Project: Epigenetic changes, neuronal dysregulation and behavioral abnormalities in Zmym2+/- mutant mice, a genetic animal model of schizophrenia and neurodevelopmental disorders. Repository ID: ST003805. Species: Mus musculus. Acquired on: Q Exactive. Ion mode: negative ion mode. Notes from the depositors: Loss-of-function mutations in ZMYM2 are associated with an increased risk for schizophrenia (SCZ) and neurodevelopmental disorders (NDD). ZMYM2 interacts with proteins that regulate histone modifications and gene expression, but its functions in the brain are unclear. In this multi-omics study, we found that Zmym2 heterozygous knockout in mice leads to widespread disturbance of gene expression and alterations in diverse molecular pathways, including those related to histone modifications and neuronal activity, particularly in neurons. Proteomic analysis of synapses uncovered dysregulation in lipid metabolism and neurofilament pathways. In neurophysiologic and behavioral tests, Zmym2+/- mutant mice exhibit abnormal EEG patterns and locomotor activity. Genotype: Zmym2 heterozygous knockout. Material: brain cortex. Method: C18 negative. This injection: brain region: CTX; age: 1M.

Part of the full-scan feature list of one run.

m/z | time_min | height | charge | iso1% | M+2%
89.024 | 7.19 | 1.1e6 | - | - | -
109.004 | 7.19 | 1.0e6 | - | - | -
140.986 | 7.20 | 6.5e5 | - | - | -
88.988 | 7.21 | 6.5e5 | - | - | -
103.920 | 7.21 | 4.2e5 | - | - | -
117.019 | 7.21 | 4.0e5 | - | - | -
87.925 | 7.22 | 5.1e5 | - | - | -
109.004 | 7.24 | 1.2e6 | - | - | -
405.010 | 7.24 | 7.7e5 | - | - | -
88.988 | 7.24 | 6.0e5 | - | - | -
103.920 | 7.24 | 4.4e5 | - | - | -
87.925 | 7.27 | 5.0e5 | - | - | -
109.004 | 7.28 | 9.6e5 | - | - | -
140.986 | 7.28 | 6.2e5 | - | - | -
122.976 | 7.28 | 8.9e5 | - | - | -
88.988 | 7.28 | 5.2e5 | - | - | -
103.920 | 7.28 | 4.2e5 | - | - | -
146.962 | 7.29 | 3.5e5 | - | - | -
96.969 | 7.29 | 2.9e5 | - | - | -
89.024 | 7.30 | 9.4e5 | - | - | -
109.004 | 7.32 | 1.0e6 | - | - | -
146.962 | 7.33 | 3.6e5 | - | - | -
109.004 | 7.35 | 1.0e6 | - | - | -
103.920 | 7.35 | 4.2e5 | - | - | -
146.962 | 7.35 | 3.5e5 | - | - | -
140.986 | 7.36 | 6.9e5 | - | - | -
98.956 | 7.36 | 6.3e5 | - | - | -
87.925 | 7.36 | 5.6e5 | - | - | -
98.956 | 7.39 | 6.1e5 | - | - | -
103.920 | 7.39 | 3.8e5 | - | - | -
265.071 | 7.40 | 5.0e5 | 1 | 17 | -
103.920 | 7.40 | 4.5e5 | - | - | -
122.976 | 7.41 | 9.5e5 | 1 | 3 | -
191.946 | 7.41 | 7.9e5 | - | - | -
88.988 | 7.41 | 5.6e5 | - | - | -
109.004 | 7.42 | 1.1e6 | - | - | -
122.976 | 7.42 | 9.1e5 | - | - | -
98.956 | 7.42 | 6.5e5 | - | - | -
117.019 | 7.42 | 4.2e5 | - | - | -
146.962 | 7.43 | 3.3e5 | - | - | -
89.024 | 7.45 | 1.0e6 | - | - | -
109.004 | 7.46 | 1.0e6 | - | - | -
242.176 | 7.47 | 1.8e6 | 1 | 13 | -
109.004 | 7.50 | 1.2e6 | - | - | -
88.988 | 7.50 | 5.5e5 | - | - | -
140.986 | 7.50 | 6.3e5 | - | - | -
146.962 | 7.50 | 3.2e5 | - | - | -
89.024 | 7.51 | 1.0e6 | - | - | -
96.969 | 7.53 | 2.7e5 | - | - | -
109.004 | 7.55 | 1.0e6 | - | - | -
146.962 | 7.56 | 3.0e5 | - | - | -
88.988 | 7.56 | 5.7e5 | - | - | -
89.024 | 7.57 | 9.7e5 | - | - | -
122.976 | 7.57 | 8.8e5 | - | - | -
109.004 | 7.57 | 1.2e6 | - | - | -
140.986 | 7.58 | 5.8e5 | - | - | -
122.976 | 7.60 | 9.3e5 | - | - | -
87.925 | 7.60 | 5.5e5 | - | - | -
88.988 | 7.60 | 5.2e5 | - | - | -
146.962 | 7.60 | 3.5e5 | - | - | -
140.986 | 7.62 | 6.0e5 | - | - | -
109.004 | 7.65 | 1.2e6 | - | - | -
88.988 | 7.65 | 5.8e5 | - | - | -
187.905 | 7.65 | 5.1e5 | - | - | -
89.024 | 7.66 | 9.7e5 | - | - | -
109.004 | 7.70 | 1.2e6 | - | - | -
140.986 | 7.70 | 6.2e5 | - | - | -
109.004 | 7.73 | 1.3e6 | - | - | -
129.976 | 7.73 | 5.8e5 | - | - | -
88.988 | 7.73 | 5.4e5 | - | - | -
146.962 | 7.73 | 3.4e5 | - | - | -
88.988 | 7.76 | 5.1e5 | - | - | -
143.915 | 7.77 | 3.1e5 | - | - | -
140.986 | 7.77 | 5.7e5 | - | - | -
144.923 | 7.77 | 2.7e5 | - | - | -
118.918 | 7.78 | 3.7e5 | - | - | -
122.976 | 7.79 | 9.3e5 | - | - | -
109.004 | 7.81 | 1.4e6 | - | - | -
353.233 | 7.81 | 3.9e5 | - | - | -
146.962 | 7.82 | 3.9e5 | - | - | -
87.925 | 7.82 | 5.6e5 | - | - | -
122.976 | 7.83 | 9.2e5 | - | - | -
89.024 | 7.84 | 1.0e6 | - | - | -
150.963 | 7.85 | 3.6e5 | - | - | -
88.988 | 7.87 | 5.5e5 | - | - | -
140.986 | 7.88 | 6.2e5 | - | - | -
122.976 | 7.88 | 8.8e5 | - | - | -
140.986 | 7.91 | 5.9e5 | - | - | -
109.004 | 7.92 | 1.4e6 | - | - | -
146.962 | 7.92 | 3.4e5 | - | - | -
140.986 | 7.95 | 5.3e5 | - | - | -
89.024 | 7.96 | 9.8e5 | - | - | -
146.963 | 7.96 | 3.0e5 | - | - | -
122.976 | 7.96 | 9.4e5 | - | - | -
88.988 | 7.98 | 5.4e5 | - | - | -
229.144 | 7.99 | 5.5e5 | 1 | 14 | -
112.986 | 8.00 | 1.2e6 | - | - | -
122.976 | 8.00 | 8.6e5 | - | - | -
117.019 | 8.00 | 4.0e5 | 1 | 6 | -
103.920 | 8.00 | 3.9e5 | - | - | -
